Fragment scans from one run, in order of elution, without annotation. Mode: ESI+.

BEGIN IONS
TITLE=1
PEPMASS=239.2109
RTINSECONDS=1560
55.059 8
55.936 6
56.967 17
70.067 7
72.935 12
84.965 14
85.108 8
95.048 5
100.113 21
133.101 6
135.885 6
135.901 6
151.907 6
156.889 100
167.901 4
179.063 7
END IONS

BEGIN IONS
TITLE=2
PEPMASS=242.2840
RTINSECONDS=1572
55.941 34
56.944 49
57.073 100
71.087 61
72.939 73
84.964 18
97.970 27
100.931 15
100.970 15
122.944 17
130.156 23
141.952 42
141.963 60
156.872 25
165.899 19
172.862 82
178.068 20
190.879 28
END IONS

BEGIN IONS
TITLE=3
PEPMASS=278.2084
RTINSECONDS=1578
55.936 28
84.959 31
114.987 14
118.932 37
124.967 19
132.902 27
140.989 23
149.020 78
149.900 10
165.900 52
166.047 11
171.860 28
178.918 17
195.916 100
201.043 36
219.168 19
219.178 47
236.171 59
END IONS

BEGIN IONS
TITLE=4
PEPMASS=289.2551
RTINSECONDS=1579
55.057 28
56.966 8
67.055 4
74.930 17
84.953 9
84.962 56
88.076 19
127.885 74
143.886 24
144.889 30
156.881 57
172.874 20
201.079 7
201.884 100
202.885 14
206.882 7
206.905 14
228.206 49
END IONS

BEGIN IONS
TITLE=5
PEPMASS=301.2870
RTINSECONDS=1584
55.059 18
67.936 12
71.952 4
81.070 18
84.964 27
127.006 100
192.063 27
218.912 7
241.886 31
245.079 62
252.984 16
255.128 31
285.050 58
END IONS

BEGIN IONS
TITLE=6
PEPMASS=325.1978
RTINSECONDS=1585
110.976 30
149.024 92
150.022 35
175.000 12
197.088 26
201.054 100
210.928 27
242.780 15
280.096 79
END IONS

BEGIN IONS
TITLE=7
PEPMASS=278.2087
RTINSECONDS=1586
55.935 26
56.969 13
72.937 10
120.085 16
124.964 38
132.897 36
133.911 13
146.858 9
149.021 39
150.923 18
162.880 10
165.903 41
167.918 41
195.904 16
195.913 24
218.849 28
219.170 33
278.205 100
END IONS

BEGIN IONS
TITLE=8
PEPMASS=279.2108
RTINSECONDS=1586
121.029 8
149.023 100
201.047 13
END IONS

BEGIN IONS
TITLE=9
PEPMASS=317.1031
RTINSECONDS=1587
55.937 13
56.971 7
72.940 15
84.961 36
98.977 9
100.931 18
105.065 9
109.011 18
126.945 10
136.924 10
156.888 38
169.965 17
186.896 25
213.056 19
229.171 27
230.889 100
234.890 7
257.253 21
END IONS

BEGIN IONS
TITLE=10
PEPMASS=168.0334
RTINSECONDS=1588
71.960 5
84.961 11
85.963 5
108.041 12
110.980 6
127.007 100
END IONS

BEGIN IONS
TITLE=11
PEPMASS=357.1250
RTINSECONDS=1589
56.946 5
57.074 10
87.043 18
115.034 14
128.993 11
172.992 25
198.034 100
203.007 50
214.025 74
END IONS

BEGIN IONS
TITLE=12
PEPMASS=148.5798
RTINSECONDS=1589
55.058 10
56.965 16
61.014 11
62.987 6
65.040 100
71.931 12
71.954 12
72.937 33
77.040 6
89.942 7
115.010 11
121.027 46
127.001 18
END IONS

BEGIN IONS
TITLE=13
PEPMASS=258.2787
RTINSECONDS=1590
55.056 2
56.942 4
57.072 4
72.938 8
132.082 10
155.016 29
258.279 100
END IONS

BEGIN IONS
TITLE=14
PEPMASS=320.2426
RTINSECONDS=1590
56.970 7
95.085 36
105.030 8
185.119 100
201.879 10
END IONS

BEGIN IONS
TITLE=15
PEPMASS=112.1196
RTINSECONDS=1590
53.044 16
53.941 8
55.935 21
55.943 4
56.967 95
57.935 13
59.932 59
69.072 14
70.067 19
70.942 85
71.932 100
83.052 41
99.957 17
100.959 23
END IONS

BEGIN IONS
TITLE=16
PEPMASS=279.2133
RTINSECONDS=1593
65.040 5
121.029 12
149.023 100
201.044 16
END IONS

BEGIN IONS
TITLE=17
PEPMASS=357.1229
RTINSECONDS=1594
55.936 5
55.940 8
100.931 17
115.042 33
171.862 18
172.989 50
198.032 100
198.043 15
203.000 15
214.029 15
215.034 10
END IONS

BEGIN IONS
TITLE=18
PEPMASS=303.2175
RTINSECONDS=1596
55.937 11
57.035 11
72.938 8
84.957 14
117.932 5
160.954 6
169.962 26
185.114 100
END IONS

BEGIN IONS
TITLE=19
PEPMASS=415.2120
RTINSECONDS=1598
91.053 9
91.062 18
119.089 100
156.892 12
158.974 100
236.859 30
295.198 33
302.140 50
END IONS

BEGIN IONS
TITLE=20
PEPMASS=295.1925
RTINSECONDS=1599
81.069 41
84.959 62
85.031 32
105.040 31
143.860 49
149.024 61
160.868 44
175.113 52
190.996 39
193.110 75
201.042 62
207.025 100
207.035 50
212.822 51
212.906 38
217.854 64
239.128 87
253.828 38
END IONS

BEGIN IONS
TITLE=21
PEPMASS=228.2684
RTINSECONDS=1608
53.040 5
55.058 15
55.937 4
56.966 3
57.084 3
60.086 4
67.056 21
69.036 3
79.056 5
81.069 14
91.060 5
95.087 4
98.974 3
100.936 4
133.098 9
145.930 5
175.156 3
228.266 100
END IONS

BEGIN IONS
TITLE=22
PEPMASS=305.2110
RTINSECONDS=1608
55.938 13
72.943 7
84.964 65
107.010 9
127.865 56
133.098 20
142.081 21
143.082 21
143.855 81
144.865 84
159.854 22
160.852 11
173.860 23
178.883 47
213.154 13
217.861 100
222.864 39
241.211 14
END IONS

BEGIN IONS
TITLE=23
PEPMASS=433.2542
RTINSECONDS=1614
119.089 5
149.018 5
175.013 43
176.017 11
275.075 22
331.131 48
332.133 100
388.167 15
388.194 77
433.259 24
END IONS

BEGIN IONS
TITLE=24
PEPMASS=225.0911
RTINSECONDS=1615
77.038 11
101.948 4
115.000 5
121.000 5
164.968 16
165.067 36
166.977 16
167.066 14
191.022 13
192.995 100
209.029 75
END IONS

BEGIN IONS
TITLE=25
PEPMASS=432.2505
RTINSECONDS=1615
119.088 6
175.016 35
231.082 4
275.063 8
331.131 100
387.181 29
387.199 45
END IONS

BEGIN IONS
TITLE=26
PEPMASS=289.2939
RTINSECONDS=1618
57.074 6
72.939 11
84.958 34
84.966 13
106.086 8
127.886 46
128.895 18
141.076 9
143.883 31
156.889 5
157.898 10
193.035 7
201.883 46
202.893 11
219.905 12
247.886 4
271.213 39
289.298 100
END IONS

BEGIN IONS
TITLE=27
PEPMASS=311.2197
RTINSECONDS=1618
73.051 79
121.967 20
140.920 5
149.018 17
150.921 11
183.066 6
191.000 99
207.036 100
209.116 20
221.083 55
221.101 14
251.904 7
END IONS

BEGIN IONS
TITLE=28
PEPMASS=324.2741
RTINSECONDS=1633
55.057 10
57.074 29
59.054 8
84.963 11
89.064 35
101.094 22
121.031 8
133.086 10
145.123 16
149.024 100
156.883 13
177.111 16
195.121 12
201.048 59
236.850 8
251.172 8
279.090 100
282.965 9
END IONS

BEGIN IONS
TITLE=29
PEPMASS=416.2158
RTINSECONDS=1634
69.031 5
84.956 6
91.054 6
91.061 6
107.090 6
119.088 100
120.089 81
129.055 7
130.893 5
135.085 17
230.898 12
255.167 10
369.833 8
END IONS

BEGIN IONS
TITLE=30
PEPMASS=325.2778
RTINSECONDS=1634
77.037 22
84.959 23
89.057 58
90.063 8
98.981 65
102.096 41
133.023 9
149.024 100
150.031 70
152.948 20
177.118 11
190.906 45
194.107 46
207.866 24
219.016 24
280.089 69
308.248 43
END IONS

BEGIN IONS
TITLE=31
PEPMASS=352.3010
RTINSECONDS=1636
71.089 29
74.099 39
84.961 11
98.972 23
173.112 45
212.084 100
282.155 38
END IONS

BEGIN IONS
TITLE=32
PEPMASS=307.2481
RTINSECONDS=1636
55.058 12
56.964 8
57.073 15
57.081 8
80.953 6
82.990 100
84.959 25
89.059 21
98.977 8
112.996 54
113.866 14
122.970 7
140.988 46
145.859 8
149.030 25
149.910 16
164.110 17
224.860 20
END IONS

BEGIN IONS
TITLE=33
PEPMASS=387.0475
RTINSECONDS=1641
59.050 90
98.985 88
128.897 10
174.985 18
176.984 12
188.906 6
214.818 20
214.934 7
228.912 27
250.989 7
269.913 100
295.186 31
297.908 39
300.834 23
327.072 24
342.101 50
END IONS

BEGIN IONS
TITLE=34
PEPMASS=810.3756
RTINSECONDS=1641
69.036 8
155.063 4
155.076 17
173.080 7
241.101 16
259.122 18
345.155 9
431.176 3
431.199 16
449.192 8
517.217 22
707.322 31
793.360 35
810.367 100
END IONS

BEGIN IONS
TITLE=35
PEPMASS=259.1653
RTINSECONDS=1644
55.058 16
55.936 93
72.937 28
113.029 12
127.866 75
171.843 15
171.850 74
171.864 29
189.861 100
199.861 63
207.882 48
217.860 65
241.116 17
END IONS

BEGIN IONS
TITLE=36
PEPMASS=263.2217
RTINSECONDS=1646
55.057 37
55.936 56
57.073 57
72.938 38
77.038 88
84.963 69
89.062 61
93.068 32
98.976 61
105.033 100
107.089 40
128.871 38
143.854 37
177.978 74
201.882 40
203.885 32
203.910 64
245.179 35
END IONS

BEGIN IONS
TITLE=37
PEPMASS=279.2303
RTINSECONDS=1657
65.040 5
121.029 11
149.023 100
201.045 15
END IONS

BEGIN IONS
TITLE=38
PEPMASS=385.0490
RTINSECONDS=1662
59.051 42
98.984 100
129.054 9
129.865 9
133.057 14
156.890 20
157.105 10
163.064 10
172.861 16
174.994 90
176.854 21
207.033 35
214.065 24
235.831 19
242.850 25
250.969 19
250.994 19
264.925 20
END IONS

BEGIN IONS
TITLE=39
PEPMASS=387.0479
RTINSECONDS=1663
59.050 45
79.013 9
80.971 37
82.948 14
98.984 100
152.065 6
174.992 79
214.916 30
215.028 45
228.842 23
281.919 9
284.900 26
341.101 9
END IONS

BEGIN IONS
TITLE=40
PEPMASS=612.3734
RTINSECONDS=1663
73.049 12
221.085 21
266.999 28
268.001 23
268.998 25
281.050 23
283.048 16
327.961 12
328.975 12
355.059 12
355.079 42
356.071 31
357.069 100
402.971 14
417.024 13
491.048 9
595.357 19
612.372 36
END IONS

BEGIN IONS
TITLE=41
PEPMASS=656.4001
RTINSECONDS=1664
105.069 38
121.066 8
133.087 29
177.112 29
639.366 100
639.399 70
END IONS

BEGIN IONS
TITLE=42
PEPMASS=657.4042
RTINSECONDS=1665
89.062 2
105.064 12
133.091 3
177.115 12
269.156 15
640.358 35
640.403 41
657.411 100
END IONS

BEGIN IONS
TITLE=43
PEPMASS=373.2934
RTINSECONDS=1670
73.049 27
75.046 7
178.966 11
224.937 10
248.975 5
248.994 7
249.982 6
250.970 22
250.993 5
252.963 41
267.004 37
268.000 9
268.998 100
270.974 10
283.051 16
287.011 4
357.066 47
END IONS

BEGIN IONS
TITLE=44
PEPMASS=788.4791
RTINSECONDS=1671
105.069 17
121.069 24
177.115 7
771.425 23
771.464 100
END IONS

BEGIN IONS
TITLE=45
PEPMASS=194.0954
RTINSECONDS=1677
58.069 8
77.040 34
79.055 6
107.049 88
134.893 4
135.044 100
152.067 5
END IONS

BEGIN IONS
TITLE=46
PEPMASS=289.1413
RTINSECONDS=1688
56.965 44
57.072 30
74.934 21
84.958 90
127.883 36
128.895 9
132.881 9
175.070 21
178.853 43
201.877 53
201.886 34
202.898 100
206.880 58
247.888 38
END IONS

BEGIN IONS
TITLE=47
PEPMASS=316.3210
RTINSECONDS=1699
55.942 11
57.074 7
74.929 5
84.962 12
86.097 4
100.957 4
113.974 4
116.059 2
130.940 9
140.924 5
156.884 5
160.989 8
184.974 11
214.913 23
283.053 17
316.319 100
END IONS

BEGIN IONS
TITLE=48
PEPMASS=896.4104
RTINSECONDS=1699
69.035 13
155.070 100
241.111 69
259.107 6
277.124 20
327.144 29
345.151 45
413.182 16
431.198 50
517.226 96
517.248 18
603.268 79
689.279 42
689.315 32
793.332 11
879.358 95
879.394 60
896.408 18
END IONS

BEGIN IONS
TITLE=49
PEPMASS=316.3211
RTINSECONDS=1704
106.086 100
140.917 77
171.852 85
214.918 95
END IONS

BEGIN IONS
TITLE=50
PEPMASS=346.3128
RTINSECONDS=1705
88.077 7
98.984 7
114.074 14
146.105 2
284.282 3
284.298 3
302.286 7
302.306 14
310.287 38
328.292 7
329.069 3
346.311 100
END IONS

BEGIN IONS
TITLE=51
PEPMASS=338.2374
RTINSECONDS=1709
60.081 11
243.206 23
281.046 31
293.117 100
END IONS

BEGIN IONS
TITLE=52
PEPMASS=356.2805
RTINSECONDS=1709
73.049 32
81.072 9
91.053 6
95.084 7
153.062 25
179.965 27
186.155 69
251.965 65
251.978 11
266.997 33
267.011 33
268.001 100
268.024 11
296.247 82
296.274 35
338.288 50
356.277 70
END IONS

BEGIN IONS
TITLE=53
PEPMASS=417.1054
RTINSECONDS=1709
84.956 7
355.114 40
385.076 58
399.094 100
END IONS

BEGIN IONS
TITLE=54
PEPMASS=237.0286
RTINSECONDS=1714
55.937 22
91.053 52
98.979 45
105.069 16
116.059 25
131.080 33
132.906 100
133.906 27
147.066 28
149.024 42
149.907 70
159.126 14
163.033 19
165.069 20
165.898 58
177.900 20
195.913 37
207.117 22
END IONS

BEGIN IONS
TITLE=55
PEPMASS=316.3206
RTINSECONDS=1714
53.942 13
55.939 19
57.072 13
75.047 22
81.073 23
106.089 70
214.920 100
283.041 22
283.055 43
END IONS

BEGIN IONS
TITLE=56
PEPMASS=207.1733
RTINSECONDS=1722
55.020 7
55.061 7
67.057 9
73.054 15
77.040 5
79.056 5
91.053 12
98.980 33
105.069 11
115.006 21
119.004 23
123.082 47
133.103 7
162.968 48
189.157 8
191.000 100
191.086 6
207.174 9
END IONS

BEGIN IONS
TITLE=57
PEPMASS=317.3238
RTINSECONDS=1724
56.968 6
85.106 5
86.101 2
107.088 8
155.089 5
160.882 2
185.886 5
199.130 14
202.895 7
230.890 16
317.323 100
END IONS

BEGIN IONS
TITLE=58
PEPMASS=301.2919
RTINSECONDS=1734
84.960 19
86.061 7
100.075 9
127.006 47
164.083 7
171.856 7
172.858 16
179.936 7
192.070 7
225.083 8
245.076 29
252.992 6
255.121 6
255.150 25
258.086 6
283.272 46
283.286 100
301.295 24
END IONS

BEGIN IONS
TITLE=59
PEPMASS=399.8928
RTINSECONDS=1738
74.936 5
118.919 6
154.901 11
156.895 7
172.860 100
174.857 50
174.949 18
210.921 55
228.888 28
266.853 38
266.878 22
358.868 17
END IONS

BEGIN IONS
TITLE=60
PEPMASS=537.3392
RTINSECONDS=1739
147.069 12
221.083 17
259.110 8
281.033 17
281.052 57
282.050 96
327.979 14
342.019 5
504.126 11
537.333 100
END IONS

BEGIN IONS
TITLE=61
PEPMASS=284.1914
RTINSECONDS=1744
55.021 9
56.967 7
77.040 30
84.962 22
105.036 47
123.075 6
131.048 9
149.058 100
162.825 7
172.853 13
173.864 30
177.920 8
178.909 16
184.882 11
201.856 8
214.881 17
224.903 9
268.018 10
END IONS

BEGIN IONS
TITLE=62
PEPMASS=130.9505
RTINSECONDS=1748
50.018 5
50.022 8
51.025 18
55.939 34
56.971 14
57.075 7
57.938 5
61.931 5
71.932 63
72.939 100
77.041 33
84.047 32
84.084 6
84.959 11
89.943 20
103.051 18
103.058 11
END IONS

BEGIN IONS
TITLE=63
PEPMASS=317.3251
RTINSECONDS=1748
67.061 42
88.079 32
95.086 67
107.088 36
119.083 57
121.102 38
155.092 100
156.895 43
169.106 67
197.135 48
230.891 52
299.210 60
END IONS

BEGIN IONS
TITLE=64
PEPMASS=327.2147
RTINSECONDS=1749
77.043 25
80.975 16
98.984 100
137.027 5
151.054 14
152.064 38
153.070 22
168.056 12
174.991 33
215.025 63
228.096 15
229.105 6
251.050 28
END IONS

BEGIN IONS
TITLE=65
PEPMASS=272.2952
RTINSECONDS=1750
57.072 10
57.080 4
62.062 4
71.083 7
84.959 25
97.969 5
121.097 6
156.885 40
196.087 23
198.092 17
226.084 12
230.132 16
244.092 25
254.108 4
254.241 34
272.297 100
END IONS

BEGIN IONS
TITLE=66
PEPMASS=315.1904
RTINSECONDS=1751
124.956 10
129.070 21
143.089 22
145.065 21
171.081 30
187.108 100
187.123 14
201.015 10
211.108 14
213.127 10
227.053 21
227.132 18
232.891 32
249.985 15
253.195 15
266.009 25
279.230 19
315.191 77
END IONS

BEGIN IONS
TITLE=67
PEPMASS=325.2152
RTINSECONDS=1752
73.066 69
126.951 8
131.110 11
149.024 20
156.881 8
209.128 34
325.212 100
END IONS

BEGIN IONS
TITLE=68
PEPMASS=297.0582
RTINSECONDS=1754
59.993 8
73.049 11
88.023 13
116.054 16
148.025 15
176.984 7
179.002 9
191.000 26
192.981 7
203.001 10
205.019 17
207.033 21
214.914 5
248.988 81
265.019 65
281.051 100
END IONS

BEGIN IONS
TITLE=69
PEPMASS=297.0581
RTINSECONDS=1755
59.993 15
73.047 13
76.953 7
88.023 24
116.054 26
133.014 4
148.023 19
164.985 9
176.982 6
178.999 8
191.003 28
192.979 7
202.998 6
205.020 22
207.030 17
248.989 65
265.020 61
281.050 100
END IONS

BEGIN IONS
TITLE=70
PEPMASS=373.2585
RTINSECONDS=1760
73.049 34
74.051 6
75.046 7
178.966 4
224.937 10
248.990 8
250.977 19
250.993 7
251.966 8
252.966 51
267.003 42
267.996 26
268.997 100
270.968 6
281.044 5
283.047 12
287.016 6
357.065 50
END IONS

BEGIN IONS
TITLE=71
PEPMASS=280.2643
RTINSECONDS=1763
65.041 6
93.034 5
121.029 9
122.034 9
149.022 95
150.027 100
156.890 6
201.047 8
202.049 20
END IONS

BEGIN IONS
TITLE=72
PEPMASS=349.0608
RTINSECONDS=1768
65.038 9
82.944 11
91.056 100
98.989 12
101.062 16
140.980 5
182.924 32
185.890 21
206.937 11
261.806 38
303.010 14
END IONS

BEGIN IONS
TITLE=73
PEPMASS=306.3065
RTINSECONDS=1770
58.068 7
59.074 2
65.042 2
66.045 1
73.069 1
91.056 19
92.058 20
93.063 5
144.863 1
171.000 1
171.139 1
212.236 4
213.242 21
214.246 17
306.307 100
END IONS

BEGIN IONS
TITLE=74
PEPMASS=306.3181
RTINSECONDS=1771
57.073 6
58.068 30
59.069 8
66.044 6
84.963 7
91.056 100
92.058 92
93.060 25
98.979 6
158.996 6
171.138 19
174.992 6
204.890 6
212.237 21
213.241 95
214.245 86
219.866 6
265.030 8
END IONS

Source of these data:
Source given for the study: vinegar
MS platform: Agilent 5977B,  TripleTOF5600
Sample: material: commercial vinegar
Study: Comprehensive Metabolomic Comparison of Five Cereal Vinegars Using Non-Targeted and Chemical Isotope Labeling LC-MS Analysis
